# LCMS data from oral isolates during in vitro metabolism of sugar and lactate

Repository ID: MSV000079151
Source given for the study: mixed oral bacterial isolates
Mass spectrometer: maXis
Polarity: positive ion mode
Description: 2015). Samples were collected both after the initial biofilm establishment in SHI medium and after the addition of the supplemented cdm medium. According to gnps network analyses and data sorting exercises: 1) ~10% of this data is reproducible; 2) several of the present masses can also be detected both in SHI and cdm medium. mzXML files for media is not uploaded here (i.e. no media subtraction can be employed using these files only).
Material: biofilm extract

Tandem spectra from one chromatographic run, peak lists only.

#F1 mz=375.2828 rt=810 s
mz intensity
375.283 1000
373.218 147
372.131 92
335.304 66
221.083 68
198.996 73
189.042 75
172.114 138
151.033 130
128.059 94

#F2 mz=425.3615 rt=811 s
mz intensity
425.358 1000
423.240 149
357.157 164
356.267 127
172.113 151
164.111 193
144.105 132
135.113 143
121.103 127
100.072 164

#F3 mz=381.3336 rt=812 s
mz intensity
381.334 1000
379.295 255
322.310 132
226.947 224
187.107 172
172.126 141
165.166 127
158.969 163
123.115 134
107.964 144

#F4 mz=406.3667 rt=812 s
mz intensity
406.364 1000
404.227 140
398.854 147
199.204 138
167.998 276
152.013 138
150.127 156
147.080 154
133.106 154
131.088 145

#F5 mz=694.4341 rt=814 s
mz intensity
694.434 449
691.444 97
690.795 155
690.694 94
441.291 128
425.146 286
424.135 1000
396.139 146
216.924 94
150.125 240

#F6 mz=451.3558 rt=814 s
mz intensity
451.353 1000
449.387 126
449.338 535
448.392 122
448.330 124
412.110 136
408.342 120
391.318 136
270.981 128
169.097 128

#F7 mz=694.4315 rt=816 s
mz intensity
694.431 816
691.451 193
426.132 138
425.145 470
424.138 1000
420.885 193
396.135 117
362.926 118
226.949 178
150.130 167

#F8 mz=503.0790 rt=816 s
mz intensity
501.424 119
501.392 155
501.339 108
464.357 282
463.353 1000
462.328 116
461.338 443
460.328 238
459.324 132
442.311 117

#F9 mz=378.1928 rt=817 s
mz intensity
378.189 1000
376.354 101
173.075 66
168.993 171
167.995 459
166.983 106
158.963 94
143.086 79
132.991 70
120.079 87

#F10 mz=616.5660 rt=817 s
mz intensity
616.562 1000
614.577 84
614.492 85
441.312 76
317.064 73
313.334 66
174.081 92
167.990 90
150.124 96
136.113 106

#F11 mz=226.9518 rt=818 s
mz intensity
225.126 613
186.131 827
184.203 533
166.154 813
158.961 760
152.104 654
129.147 1000
111.118 627
97.965 613

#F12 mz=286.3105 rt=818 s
mz intensity
286.309 1000
284.295 215
270.114 73
268.272 113
239.151 72
218.925 105
196.969 79
183.076 70
168.859 104
123.113 100

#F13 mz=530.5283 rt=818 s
mz intensity
530.525 1000
528.457 116
527.430 106
491.354 119
464.373 124
463.353 148
461.335 108
394.882 131
226.956 158
172.110 109

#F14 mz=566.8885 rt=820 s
mz intensity
564.441 305
524.264 224
523.266 569
520.579 233
362.919 230
334.143 287
226.951 1000
172.112 236
158.964 236
150.126 451

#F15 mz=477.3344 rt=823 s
mz intensity
477.334 1000
475.318 470
441.299 282
349.299 273
270.977 363
256.266 316
228.223 321
226.950 427
144.140 278
135.005 273

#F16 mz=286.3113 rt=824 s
mz intensity
284.254 723
274.135 661
239.148 646
217.103 585
216.926 1000
163.014 784
151.104 846

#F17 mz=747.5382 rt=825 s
mz intensity
747.533 130
681.541 191
680.547 413
679.546 1000
472.906 141
404.903 117
327.223 128
270.979 123
158.961 211
150.128 221

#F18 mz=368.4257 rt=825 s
mz intensity
368.424 1000
366.375 215
366.301 127
324.152 120
285.314 125
284.293 176
282.322 110
256.263 144
158.964 108
100.080 107

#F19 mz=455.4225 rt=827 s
mz intensity
455.421 395
417.315 203
283.289 148
218.197 251
217.190 671
204.088 167
199.179 1000
156.140 735
143.116 221
123.117 148

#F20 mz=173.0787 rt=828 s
mz intensity
173.077 1000
158.081 76
146.082 84
145.073 83
142.064 76
135.106 91

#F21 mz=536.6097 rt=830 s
mz intensity
536.606 1000
534.486 223
520.505 225
284.288 218
282.286 260
265.961 239
264.264 358
150.146 159
134.999 232
129.990 239

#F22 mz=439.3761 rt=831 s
mz intensity
439.374 1000
437.354 48
437.344 114
437.245 69
420.276 47
401.028 54
282.282 70
189.162 44
149.134 48
135.125 46

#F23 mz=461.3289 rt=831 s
mz intensity
459.328 46
443.311 86
311.293 133
296.289 67
196.061 168
195.059 1000
178.050 173
177.048 925
167.993 102
150.036 103

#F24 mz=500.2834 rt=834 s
mz intensity
500.281 1000
497.575 59
463.352 60
461.339 113
459.320 55
418.286 42
311.312 59
310.310 95
226.948 59
158.966 47

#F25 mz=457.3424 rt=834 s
mz intensity
457.342 1000
455.447 364
455.332 436
443.299 358
226.959 364
196.201 358
195.059 836
194.993 358
177.050 600
167.010 358

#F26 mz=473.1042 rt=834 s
mz intensity
473.104 106
471.100 134
470.376 72
431.324 74
336.926 150
311.307 89
310.309 1000
200.952 97
172.114 122
135.003 113

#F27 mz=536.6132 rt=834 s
mz intensity
534.484 1000
534.406 812
533.537 767
533.390 589
497.182 625
492.536 625
334.321 687
284.292 696
254.280 661
172.117 625

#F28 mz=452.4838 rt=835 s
mz intensity
452.480 1000
436.251 111
409.342 161
407.329 102
404.154 111
381.300 127
228.236 116
216.922 107
135.004 116
109.102 148

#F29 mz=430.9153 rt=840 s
mz intensity
429.354 184
428.423 125
265.956 125
227.953 104
226.950 1000
158.965 238
137.117 133
135.001 146
134.060 131
109.099 133

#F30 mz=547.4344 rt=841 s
mz intensity
547.431 1000
545.484 616
545.380 583
503.414 241
487.403 249
439.266 282
379.926 261
298.345 241
136.114 241
95.098 294

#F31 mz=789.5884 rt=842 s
mz intensity
789.591 1000
787.674 112
787.567 153
786.600 156
666.581 120
531.406 124
324.022 134
200.955 143
172.113 112
150.125 134

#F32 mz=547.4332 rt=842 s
mz intensity
547.427 1000
545.479 411
545.367 556
544.566 240
544.490 400
544.339 236
210.191 255
151.129 298
150.128 658
107.978 276

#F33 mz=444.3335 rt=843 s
mz intensity
444.332 1000
442.296 129
407.369 116
242.933 143
218.189 139
172.114 135
153.198 114
150.127 116
116.050 194
107.964 114

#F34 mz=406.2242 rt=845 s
mz intensity
406.223 1000
404.391 56
364.915 78
175.951 60
169.991 139
168.993 54
167.993 571
166.984 82
135.007 52
123.124 60

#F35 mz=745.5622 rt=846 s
mz intensity
745.555 1000
743.644 226
743.567 300
743.280 217
611.948 229
173.078 209
172.117 274
151.132 206
150.128 963
136.108 249

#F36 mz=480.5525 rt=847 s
mz intensity
480.548 1000
478.446 170
478.394 146
478.351 168
443.334 180
283.159 157
212.241 130
191.186 159
116.053 177
93.069 132

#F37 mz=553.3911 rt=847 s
mz intensity
553.386 1000
551.631 389
550.622 458
550.527 65
511.395 68
316.182 71
313.182 207
268.298 83
268.188 62
150.125 78

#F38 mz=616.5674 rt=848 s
mz intensity
616.567 631
614.575 236
614.498 942
614.223 201
613.458 268
613.416 226
313.325 213
312.325 1000
173.081 246
150.127 283

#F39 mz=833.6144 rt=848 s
mz intensity
833.609 1000
797.466 250
796.474 326
794.451 397
527.890 259
406.233 515
226.950 271
217.105 229
150.127 806
129.988 203

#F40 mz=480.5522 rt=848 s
mz intensity
480.550 1000
478.436 295
478.355 266
477.412 173
441.136 177
439.139 218
411.086 143
311.313 227
310.309 604
226.969 148

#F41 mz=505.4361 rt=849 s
mz intensity
505.434 1000
503.524 44
503.445 54
503.358 54
490.541 41
464.353 53
463.352 110
462.340 49
270.321 58
196.123 44

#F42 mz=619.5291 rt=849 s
mz intensity
619.529 854
617.572 859
617.473 755
616.566 1000
604.343 505
450.846 411
393.978 438
350.310 370
151.136 365
150.124 521

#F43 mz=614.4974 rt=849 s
mz intensity
614.501 712
612.544 404
612.501 225
611.487 409
611.456 455
312.326 1000
218.110 225
173.081 596
150.127 700
137.010 232

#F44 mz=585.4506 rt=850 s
mz intensity
585.448 1000
583.267 70
582.612 134
531.404 97
530.395 75
529.401 175
327.241 85
270.183 73
172.113 144
150.127 387

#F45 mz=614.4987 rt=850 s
mz intensity
614.498 1000
612.555 333
612.496 190
612.447 221
611.537 239
611.484 246
611.436 239
312.326 951
282.277 188
150.127 242

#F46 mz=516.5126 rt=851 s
mz intensity
516.511 1000
514.532 329
514.447 228
475.398 191
379.918 160
320.301 174
270.979 276
231.126 177
204.085 153
135.002 155

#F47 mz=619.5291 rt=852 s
mz intensity
617.572 930
617.476 775
616.568 940
616.491 545
540.018 570
475.993 390
413.977 525
312.344 660
312.318 565
150.126 1000

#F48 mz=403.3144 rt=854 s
mz intensity
403.314 1000
290.164 54
226.953 52
217.113 59
216.927 49
195.010 47
182.046 48
172.113 79
151.031 229
130.993 51

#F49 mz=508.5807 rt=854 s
mz intensity
508.580 1000
506.454 102
491.540 59
488.421 71
470.350 99
469.349 92
465.369 64
284.294 64
270.316 68
268.261 86

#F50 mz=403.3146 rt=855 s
mz intensity
403.313 1000
401.239 54
362.913 83
323.153 49
268.961 54
228.908 49
223.115 49
167.991 64
158.956 60
151.031 423

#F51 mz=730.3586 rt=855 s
mz intensity
730.355 1000
728.594 172
727.473 180
685.412 185
372.125 220
371.137 273
370.131 803
338.157 310
212.105 357
210.093 173

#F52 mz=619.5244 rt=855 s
mz intensity
617.485 1000
617.450 469
616.581 966
616.484 564
616.313 503
540.004 693
475.993 676
455.981 497
173.076 559
150.128 670

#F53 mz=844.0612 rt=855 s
mz intensity
844.056 1000
785.674 305
776.846 288
607.446 292
540.882 321
471.112 259
403.314 276
335.067 288
217.113 267
150.126 424

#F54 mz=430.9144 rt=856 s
mz intensity
429.389 484
429.307 111
226.949 1000
205.118 107
177.093 109
167.993 244
166.987 136
158.963 351
156.138 109
122.025 186

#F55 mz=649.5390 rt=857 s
mz intensity
649.534 1000
647.508 83
647.436 150
647.359 112
359.219 94
333.284 76
264.272 130
218.110 78
151.129 100
150.125 222

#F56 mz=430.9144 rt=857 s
mz intensity
429.383 430
429.313 148
426.492 124
294.940 178
226.951 1000
216.183 119
167.844 122
166.987 158
158.966 117
150.127 198

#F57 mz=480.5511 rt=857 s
mz intensity
480.549 1000
478.549 160
478.434 250
463.394 116
441.300 122
439.341 109
421.362 115
217.099 166
206.105 118
149.129 111

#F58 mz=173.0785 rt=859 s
mz intensity
173.078 1000
159.099 115
158.966 56
158.094 53
157.082 43
146.090 53
145.071 57

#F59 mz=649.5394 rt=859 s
mz intensity
649.540 558
647.634 101
647.512 171
647.475 200
647.441 244
646.443 83
323.258 187
173.075 148
150.127 1000
149.138 74

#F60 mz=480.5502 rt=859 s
mz intensity
480.549 1000
478.534 143
478.447 191
478.338 162
441.116 145
311.331 105
262.159 111
244.288 108
199.180 125
116.058 110
